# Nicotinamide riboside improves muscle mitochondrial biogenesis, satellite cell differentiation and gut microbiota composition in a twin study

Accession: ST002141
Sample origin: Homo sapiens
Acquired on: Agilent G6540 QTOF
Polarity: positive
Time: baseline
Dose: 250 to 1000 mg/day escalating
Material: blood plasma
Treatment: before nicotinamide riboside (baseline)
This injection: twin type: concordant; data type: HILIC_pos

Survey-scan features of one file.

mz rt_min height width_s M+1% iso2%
288.218 0.94 1.5e5 4 17 2
310.202 0.94 1.0e5 4 19 -
729.591 0.95 8.3e4 4 43 -
731.605 0.95 3.5e4 4 37 9
727.575 0.95 1.3e4 4 48 -
190.144 0.95 5.3e3 3 - -
172.134 0.95 3.2e3 3 - -
150.059 0.96 2.7e4 2 9 -
666.333 0.96 2.5e4 4 35 19
86.060 0.96 1.1e4 3 - -
412.306 0.96 3.7e3 5 34 -
116.107 0.97 1.2e4 2 5 -
717.591 0.97 7.2e3 4 46 16
715.575 0.97 4.6e3 4 48 -
202.180 0.97 4.3e3 4 - -
274.184 0.97 3.1e3 4 - -
338.342 0.98 1.1e4 34 31 -
725.557 0.98 5.4e3 5 41 -
342.184 0.98 3.8e3 5 32 -
284.295 0.98 3.0e3 20 - -
703.576 0.99 4.1e5 4 42 9
345.137 0.99 1.3e4 4 22 36
388.306 0.99 8.9e3 4 25 -
184.073 0.99 5.5e3 9 16 -
343.295 0.99 5.1e3 4 25 -
228.196 0.99 3.3e3 18 27 -
701.561 1.00 2.8e5 4 41 -
386.291 1.00 1.1e4 4 26 -
144.982 1.00 8.4e3 18 - -
723.540 1.00 3.0e3 4 40 -
699.543 1.00 2.9e3 5 46 -
198.128 1.00 2.9e3 37 - -
689.560 1.01 3.1e4 4 44 11
144.138 1.01 3.0e3 3 - -
228.069 1.02 6.3e3 2 - -
675.544 1.03 9.0e4 8 40 9
61.039 1.04 4.3e4 3 - -
286.202 1.05 2.1e5 4 17 -
121.071 1.05 6.8e3 3 - -
274.201 1.05 3.2e3 5 - -
180.065 1.06 2.9e3 3 - -
418.207 1.07 4.3e3 3 24 -
647.512 1.09 1.6e4 7 41 11
673.528 1.11 2.5e4 7 41 -
360.275 1.11 9.8e3 4 25 -
142.123 1.11 5.8e3 5 - -
645.496 1.11 5.0e3 7 - -
394.353 1.11 4.1e3 39 - -
566.427 1.11 4.1e3 4 28 11
220.118 1.12 9.3e3 3 12 -
661.528 1.12 3.4e3 8 55 -
120.065 1.13 1.1e4 3 - -
358.259 1.13 4.6e3 4 22 -
146.980 1.13 3.6e3 16 - -
360.101 1.15 8.3e3 4 22 -
139.050 1.15 5.2e3 4 - -
272.186 1.15 4.7e3 4 12 -
284.186 1.15 4.6e3 4 30 -
260.186 1.16 5.1e4 3 15 2
192.160 1.17 2.1e4 3 11 -
569.343 1.17 7.4e3 6 - -
508.376 1.17 5.8e3 6 37 -
310.310 1.17 4.1e3 16 - -
144.982 1.18 7.8e3 15 - -
302.196 1.18 3.2e3 3 - -
494.361 1.19 3.5e3 5 29 -
544.340 1.20 9.3e4 6 29 -
568.340 1.20 2.4e4 6 - -
619.481 1.20 6.0e3 6 33 10
506.360 1.20 5.8e3 7 30 -
526.431 1.20 3.8e3 36 - -
524.372 1.21 2.2e5 6 26 5
595.349 1.21 5.1e3 6 48 -
480.345 1.23 6.3e4 5 27 6
1045.718 1.23 9.3e3 4 50 -
522.356 1.24 2.8e5 5 26 -
542.324 1.24 1.9e4 6 32 -
1001.691 1.24 2.9e3 4 56 -
1044.707 1.25 6.1e3 4 - -
510.356 1.26 1.4e4 5 30 -
258.171 1.26 3.1e3 7 - -
520.341 1.27 3.9e5 4 27 -
592.469 1.27 4.8e3 6 36 23
118.123 1.27 4.4e3 2 - -
1015.673 1.28 4.4e4 3 52 -
991.673 1.29 5.6e4 4 51 17
482.405 1.29 4.2e3 46 - -
478.329 1.29 3.8e3 5 27 -
496.341 1.30 1.0e6 4 25 4
332.243 1.30 3.2e4 4 20 5
1063.673 1.30 2.8e4 3 61 -
550.387 1.30 1.7e4 5 30 27
518.323 1.30 1.4e4 5 32 -
572.370 1.30 1.1e4 5 26 12
568.341 1.31 2.3e5 4 30 26
1039.673 1.31 4.7e4 3 55 -
564.438 1.31 3.6e3 5 41 -
989.656 1.31 3.3e3 3 40 -
1019.704 1.32 4.6e4 2 51 16
494.324 1.32 3.5e4 4 28 -
1087.672 1.32 2.1e4 4 59 -
1111.672 1.32 1.1e4 2 63 -
538.387 1.32 5.5e3 4 30 -
566.321 1.32 3.0e3 4 31 -
544.341 1.33 7.7e5 4 30 -
546.356 1.33 2.8e5 5 26 12
1067.704 1.33 5.9e4 4 54 -
1091.702 1.33 1.8e4 3 57 37
1089.686 1.33 1.7e4 4 61 -
482.324 1.33 7.1e3 4 28 8
536.372 1.33 4.7e3 4 26 -
1114.684 1.33 3.2e3 4 91 -
524.372 1.34 1.3e6 5 28 5
1047.734 1.34 4.2e4 5 53 16
158.104 1.35 3.1e3 4 - -
114.066 1.36 2.3e6 4 4 -
227.126 1.36 1.2e6 3 10 1
1065.688 1.36 2.6e4 7 58 -
86.071 1.36 1.2e4 4 - -
289.047 1.37 1.1e4 5 10 46
1045.720 1.38 7.8e4 4 47 -
158.154 1.38 3.9e3 4 - -
522.356 1.39 1.9e6 5 26 -
542.325 1.39 1.2e5 4 30 -
1043.704 1.39 1.2e5 3 50 -
246.171 1.39 3.2e4 4 15 1
1041.689 1.40 1.7e5 3 50 -
510.357 1.40 9.1e4 4 26 5
468.309 1.40 2.1e4 4 32 5
1063.671 1.40 1.9e4 4 62 -
280.155 1.40 1.2e4 2 20 -
1061.657 1.40 9.9e3 3 60 -
1031.704 1.40 8.1e3 3 47 -
585.271 1.40 4.1e3 4 46 -
682.327 1.40 3.5e3 4 39 -
520.341 1.41 2.7e6 5 26 -
1039.674 1.41 1.5e5 3 57 -
1029.690 1.41 9.9e3 4 60 -
502.329 1.41 4.2e3 5 32 -
1037.657 1.42 1.2e4 5 52 -
1005.692 1.42 9.8e3 4 58 17
509.345 1.42 4.2e3 8 - -
1015.676 1.44 4.7e5 4 58 35
1535.005 1.44 4.8e3 3 78 69
184.074 1.45 2.7e4 7 7 1
1511.005 1.45 9.5e3 4 76 50
496.341 1.46 6.1e6 5 25 4
991.676 1.46 7.5e5 4 52 16
508.374 1.46 2.6e4 5 31 -
1487.006 1.46 1.0e4 4 87 36
1003.698 1.46 5.9e3 5 52 -
125.000 1.46 5.6e3 7 - -
258.111 1.46 3.0e3 6 14 -
1013.658 1.47 2.4e4 5 56 -
478.330 1.47 1.0e4 5 33 -
518.324 1.48 7.1e4 6 29 -
534.296 1.48 5.4e3 6 40 17
989.659 1.49 5.5e4 4 48 -
494.325 1.50 3.1e5 4 25 -
977.663 1.50 1.3e4 4 53 16
987.640 1.50 3.4e3 4 46 -
482.326 1.51 9.6e4 4 24 5
202.180 1.51 1.9e4 4 16 -
508.340 1.51 1.0e4 3 - -
516.307 1.51 3.1e3 4 25 -
482.358 1.52 8.3e4 4 26 5
492.308 1.52 2.9e3 5 45 -
266.139 1.53 6.7e3 3 17 -
137.046 1.54 6.4e4 3 6 -
351.265 1.54 7.3e3 5 30 -
319.165 1.54 5.2e3 4 20 -
250.105 1.54 5.1e3 4 - -
963.642 1.56 8.6e3 4 45 16
468.310 1.57 2.8e5 4 22 4
247.145 1.57 3.3e4 4 15 -
935.610 1.57 3.6e3 4 51 21
188.071 1.57 3.2e3 3 - -
244.155 1.58 6.4e3 3 13 -
490.291 1.58 5.8e3 5 28 -
257.150 1.63 6.9e3 4 20 -
151.144 1.64 5.1e4 2 8 1
76.076 1.64 3.3e4 3 4 -
166.073 1.64 1.0e4 4 10 -
258.108 1.65 3.4e3 4 - -
304.212 1.68 4.5e4 4 19 3
198.128 1.69 3.0e3 108 - -
143.118 1.70 4.9e3 4 - -
232.155 1.71 1.1e5 4 12 2
181.053 1.71 7.0e3 3 13 -
526.293 1.72 7.7e3 5 32 17
245.150 1.72 2.9e3 4 - -
440.277 1.73 3.4e3 4 25 -
243.185 1.74 4.1e3 4 45 -
502.293 1.75 8.9e3 4 29 -
177.102 1.78 3.4e3 3 - -
160.076 1.78 3.1e3 3 15 -
482.325 1.78 3.0e3 4 31 -
512.335 1.79 3.4e3 7 30 -
281.114 1.81 5.9e3 4 14 -
480.308 1.81 3.2e3 6 25 -
